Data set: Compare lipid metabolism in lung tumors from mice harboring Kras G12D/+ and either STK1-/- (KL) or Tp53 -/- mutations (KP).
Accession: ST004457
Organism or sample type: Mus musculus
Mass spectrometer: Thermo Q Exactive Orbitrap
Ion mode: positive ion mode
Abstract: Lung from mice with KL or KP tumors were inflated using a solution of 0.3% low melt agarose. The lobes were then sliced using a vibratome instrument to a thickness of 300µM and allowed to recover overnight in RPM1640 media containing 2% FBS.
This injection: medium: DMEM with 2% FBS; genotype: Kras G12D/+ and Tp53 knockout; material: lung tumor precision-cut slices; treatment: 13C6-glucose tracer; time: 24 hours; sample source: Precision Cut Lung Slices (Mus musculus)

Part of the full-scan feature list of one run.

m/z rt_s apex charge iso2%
853.715 840 7.0e5 - -
811.789 841 3.8e6 1 73
805.769 841 3.4e6 1 103
852.684 841 1.4e6 1 -
966.822 841 8.0e5 - -
833.862 841 7.3e5 - -
834.679 841 7.7e6 1 18
632.634 841 6.0e6 1 19
688.587 841 3.9e6 1 17
952.825 841 3.6e6 - -
921.705 841 3.1e6 1 55
650.646 841 3.0e6 1 31
810.786 841 2.9e6 - -
804.721 841 2.8e6 1 54
803.762 841 2.8e6 1 -
819.815 841 2.4e6 1 102
816.806 841 1.5e6 - -
651.532 841 1.4e6 1 -
844.712 841 1.3e6 1 55
836.779 841 1.2e6 - -
856.676 841 9.8e5 - -
826.839 841 8.8e5 - -
523.472 841 6.7e5 - -
918.695 842 5.7e6 1 24
665.591 842 3.6e6 1 103
802.669 842 3.0e6 - -
971.789 842 2.6e6 - -
817.808 842 1.8e6 1 -
826.740 842 1.8e6 - -
728.633 842 1.7e6 - -
760.621 842 1.1e6 - -
834.770 842 1.0e6 - -
886.857 842 1.0e6 - -
954.811 842 9.0e5 - -
611.539 842 8.5e5 - -
633.564 842 7.6e5 - -
614.576 842 7.1e5 - -
773.653 843 5.7e6 1 21
823.828 843 1.9e6 1 -
660.629 843 1.7e6 - -
714.603 843 1.2e6 1 -
830.853 843 7.8e5 - -
852.647 843 7.4e5 - -
809.782 843 4.2e6 - -
630.554 843 3.7e6 1 -
642.618 843 1.3e6 1 -
598.570 843 8.5e5 - -
831.856 843 7.4e5 - -
682.622 844 2.4e6 1 -
802.758 844 2.4e6 - -
632.560 844 1.7e6 - -
938.818 844 1.5e6 1 -
636.558 844 9.5e5 - -
526.482 844 7.5e5 - -
615.579 844 6.7e5 - -
656.561 844 6.7e5 - -
838.712 844 5.5e6 1 20
661.632 844 9.7e5 - -
898.707 845 1.5e6 - -
803.673 845 1.4e6 1 -
610.613 845 1.0e6 - -
799.669 845 8.8e5 - -
784.621 845 8.3e5 - -
681.618 845 5.2e6 - -
894.694 845 2.5e6 1 -
828.745 845 2.3e6 - -
826.721 845 1.9e6 1 -
854.658 845 1.1e6 - -
832.759 846 1.9e6 - -
900.714 846 7.6e5 - -
897.705 846 2.1e6 - -
654.639 846 1.6e6 1 -
623.580 846 7.9e5 - -
825.735 847 3.6e6 - -
827.740 847 4.2e6 - -
833.759 847 3.3e6 - -
853.654 847 1.9e6 - -
899.712 847 1.7e6 - -
836.768 847 8.5e5 - -
717.637 848 7.7e6 1 -
829.745 848 4.8e6 1 83
830.718 848 7.9e5 1 -
838.631 848 6.7e5 - -
1656.408 848 1.2e6 1 -
636.628 849 9.6e5 - -
826.668 849 9.8e5 - -
1658.415 850 8.9e5 1 -
930.812 850 7.0e5 - -
1004.788 850 7.6e5 - -
1244.219 851 8.6e5 1 -
863.697 851 3.4e6 1 18
586.591 851 1.2e6 1 -
1005.792 851 8.7e5 - -
1530.379 851 6.9e5 1 -
644.595 852 3.6e6 1 18
665.591 852 2.4e6 - -
626.626 852 1.9e6 1 23
783.763 852 1.7e6 - -
509.493 852 9.7e5 1 -
935.829 852 8.0e5 - -
721.591 852 7.0e5 - -
883.793 853 1.0e6 - -
557.541 854 1.0e6 - -
647.561 854 8.6e5 - -
1270.236 854 1.5e6 1 46
539.531 854 1.2e6 - -
1293.221 854 1.1e6 1 -
906.260 855 7.7e6 1 70
636.656 855 1.3e6 - -
876.683 855 7.3e5 1 -
570.546 855 4.2e6 1 -
818.664 855 3.1e6 1 18
553.519 855 2.9e6 - -
654.666 855 1.9e6 - -
677.654 855 1.5e6 1 -
821.674 855 1.5e6 1 39
829.687 855 9.8e5 - -
686.585 856 2.3e6 1 23
929.806 856 1.5e6 - -
1577.376 856 1.4e6 - -
1303.295 856 1.3e6 1 31
1292.218 856 1.2e6 - -
1503.363 856 1.0e6 1 -
951.741 856 9.5e5 - -
1325.278 856 8.0e5 1 -
937.836 856 7.1e5 - -
1318.233 856 6.7e6 1 52
707.677 856 2.8e6 1 -
1557.398 856 1.3e6 1 -
1579.380 856 1.2e6 1 51
1553.381 856 9.4e5 1 -
612.608 857 3.8e6 1 -
622.578 857 3.3e6 1 -
654.649 857 1.3e6 - -
828.683 857 1.2e6 - -
587.539 857 7.0e5 1 -
554.523 858 1.2e6 - -
1575.363 858 8.1e5 1 -
1578.377 858 1.9e6 - -
946.726 858 1.8e6 - -
1556.392 858 1.5e6 - -
802.632 859 5.7e6 1 -
652.660 859 2.2e6 1 -
819.729 859 9.1e5 - -
814.713 860 6.0e6 - -
782.759 860 3.1e6 - -
932.755 860 1.2e6 - -
947.727 860 1.0e6 1 -
828.760 860 8.5e5 - -
930.836 860 7.9e5 - -
928.805 860 5.0e6 - -
824.746 860 3.0e6 1 42
880.823 860 2.8e6 1 -
882.789 860 1.6e6 - -
836.695 860 9.9e5 - -
832.774 860 7.4e5 1 -
964.807 860 6.6e5 1 -
847.689 861 3.7e6 1 -
858.739 861 3.0e6 1 15
1000.834 861 5.8e6 1 -
932.806 861 4.4e6 1 24
852.684 861 2.0e6 1 -
619.527 861 1.9e6 1 -
622.537 861 1.7e6 - -
864.759 861 1.6e6 1 25
600.555 861 1.1e6 1 -
597.545 861 9.9e5 1 -
1315.204 861 9.6e5 1 56
696.686 861 8.8e5 1 -
904.769 861 8.1e5 - -
927.741 862 5.2e6 1 -
671.574 862 4.7e6 1 14
943.714 862 1.7e6 - -
930.750 862 5.6e6 1 -
828.648 862 4.5e6 1 -
938.853 862 1.6e6 1 -
628.551 863 1.2e6 - -
888.783 863 3.5e6 1 -
636.639 863 1.1e6 - -
909.810 864 5.9e6 - -
753.428 864 4.7e6 1 -
846.751 864 2.9e6 1 23
903.763 864 2.1e6 - -
693.613 864 1.0e6 - -
577.517 864 6.6e6 1 -
654.649 864 1.4e6 - -
593.491 865 7.4e5 - -
913.762 865 7.3e5 1 -
876.647 866 3.7e6 1 21
902.761 866 3.3e6 - -
867.731 866 2.0e6 1 -
1225.138 866 8.0e5 - -
984.886 866 7.9e5 - -
884.770 866 7.7e6 1 25
887.780 866 6.9e6 - -
596.561 866 5.8e6 1 -
631.566 866 3.0e6 1 -
826.713 866 2.7e6 1 -
910.813 866 2.4e6 - -
861.744 866 1.1e6 1 -
